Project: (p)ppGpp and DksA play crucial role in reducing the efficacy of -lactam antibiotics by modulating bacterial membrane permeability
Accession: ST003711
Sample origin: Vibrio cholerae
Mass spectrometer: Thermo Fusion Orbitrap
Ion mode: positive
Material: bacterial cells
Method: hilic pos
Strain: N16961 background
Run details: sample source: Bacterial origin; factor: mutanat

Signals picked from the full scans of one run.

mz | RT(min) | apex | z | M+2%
248.1856 | 6.83 | 5.9e3 | - | -
275.0463 | 6.86 | 2.2e4 | - | -
360.7170 | 6.86 | 1.7e4 | - | -
233.1496 | 6.86 | 1.5e4 | - | -
297.2398 | 6.86 | 1.4e4 | - | -
107.0704 | 6.86 | 1.2e4 | - | -
215.1754 | 6.86 | 1.0e4 | - | -
313.0022 | 6.86 | 9.8e3 | - | -
218.8599 | 6.86 | 8.4e3 | - | -
418.6758 | 6.86 | 8.0e3 | - | -
498.6474 | 6.86 | 7.9e3 | - | -
89.0598 | 6.86 | 6.9e3 | - | -
434.6497 | 6.86 | 6.2e3 | - | -
99.1169 | 6.86 | 5.8e3 | - | -
392.7669 | 6.86 | 5.7e3 | - | -
350.7567 | 6.86 | 5.6e3 | - | -
101.0962 | 6.86 | 5.5e3 | - | -
121.0860 | 6.89 | 7.1e4 | 1 | -
463.1460 | 6.89 | 3.4e4 | - | -
270.8105 | 6.89 | 2.9e4 | - | -
344.7431 | 6.89 | 1.7e4 | - | -
306.7872 | 6.89 | 1.4e4 | - | -
96.9219 | 6.89 | 1.4e4 | - | -
259.2268 | 6.89 | 1.3e4 | - | -
391.2844 | 6.89 | 1.3e4 | - | -
280.0967 | 6.89 | 1.2e4 | - | -
226.8208 | 6.89 | 1.1e4 | - | -
280.1625 | 6.89 | 1.0e4 | - | -
151.0965 | 6.89 | 1.0e4 | - | -
306.2428 | 6.89 | 7.0e3 | - | -
364.7123 | 6.89 | 6.8e3 | - | -
192.0689 | 6.89 | 6.5e3 | - | -
520.6294 | 6.89 | 6.4e3 | - | -
226.1802 | 6.89 | 6.0e3 | - | -
348.7381 | 6.89 | 5.8e3 | - | -
556.6060 | 6.89 | 5.7e3 | - | -
136.0758 | 6.89 | 5.2e3 | - | -
191.1026 | 6.92 | 7.5e4 | - | -
103.0755 | 6.92 | 5.5e4 | - | -
667.2293 | 6.92 | 4.3e4 | - | -
273.2424 | 6.92 | 2.4e4 | - | -
127.1231 | 6.92 | 1.7e4 | - | -
129.1023 | 6.92 | 1.7e4 | - | -
247.2268 | 6.92 | 1.5e4 | - | -
217.1547 | 6.92 | 9.5e3 | - | -
302.7506 | 6.92 | 9.5e3 | - | -
330.7665 | 6.92 | 8.2e3 | - | -
115.0754 | 6.92 | 7.9e3 | - | -
289.2374 | 6.92 | 7.8e3 | - | -
267.0144 | 6.92 | 7.7e3 | - | -
98.9190 | 6.92 | 6.9e3 | - | -
180.1595 | 6.92 | 6.8e3 | - | -
176.0931 | 6.92 | 6.2e3 | - | -
250.8653 | 6.92 | 6.2e3 | - | -
294.7900 | 6.92 | 6.1e3 | - | -
386.6939 | 6.92 | 5.3e3 | - | -
128.0707 | 6.95 | 3.7e4 | - | -
144.9275 | 6.95 | 1.9e4 | - | -
199.1693 | 6.95 | 1.3e4 | - | -
445.1201 | 6.95 | 1.3e4 | - | -
322.7611 | 6.95 | 1.1e4 | - | -
328.7691 | 6.95 | 1.1e4 | - | -
260.7609 | 6.95 | 1.1e4 | - | -
420.6730 | 6.95 | 9.7e3 | - | -
368.7224 | 6.95 | 8.0e3 | - | -
159.1128 | 6.95 | 6.7e3 | - | -
320.7168 | 6.95 | 6.0e3 | - | -
446.6969 | 6.95 | 6.0e3 | - | -
98.0714 | 6.95 | 5.5e3 | - | -
188.8255 | 6.95 | 5.2e3 | - | -
279.0934 | 6.98 | 5.6e4 | - | -
85.1013 | 6.98 | 2.0e4 | - | -
310.7640 | 6.98 | 1.2e4 | - | -
131.0816 | 6.98 | 1.1e4 | - | -
262.7581 | 6.98 | 1.1e4 | - | -
382.6989 | 6.98 | 1.1e4 | - | -
384.6964 | 6.98 | 1.1e4 | - | -
104.9924 | 6.98 | 9.2e3 | - | -
292.7925 | 6.98 | 8.7e3 | - | -
436.6471 | 6.98 | 8.7e3 | - | -
186.8283 | 6.98 | 8.6e3 | - | -
293.1748 | 6.98 | 8.5e3 | - | -
99.0806 | 6.98 | 7.8e3 | - | -
274.8265 | 6.98 | 7.4e3 | - | -
195.1228 | 6.98 | 7.3e3 | - | -
484.6527 | 6.98 | 7.2e3 | - | -
244.7870 | 6.98 | 7.1e3 | - | -
348.7591 | 6.98 | 6.1e3 | - | -
338.6882 | 6.98 | 5.9e3 | - | -
86.0602 | 6.98 | 5.8e3 | - | -
246.7842 | 6.98 | 5.7e3 | - | -
427.3783 | 6.98 | 5.6e3 | - | -
494.6055 | 6.98 | 5.6e3 | - | -
286.7844 | 7.01 | 2.9e4 | - | -
149.0234 | 7.01 | 2.5e4 | - | -
234.8339 | 7.01 | 2.2e4 | - | -
308.7665 | 7.01 | 2.2e4 | - | -
304.2483 | 7.01 | 1.9e4 | - | -
242.7948 | 7.01 | 1.8e4 | - | -
287.2217 | 7.01 | 1.5e4 | - | -
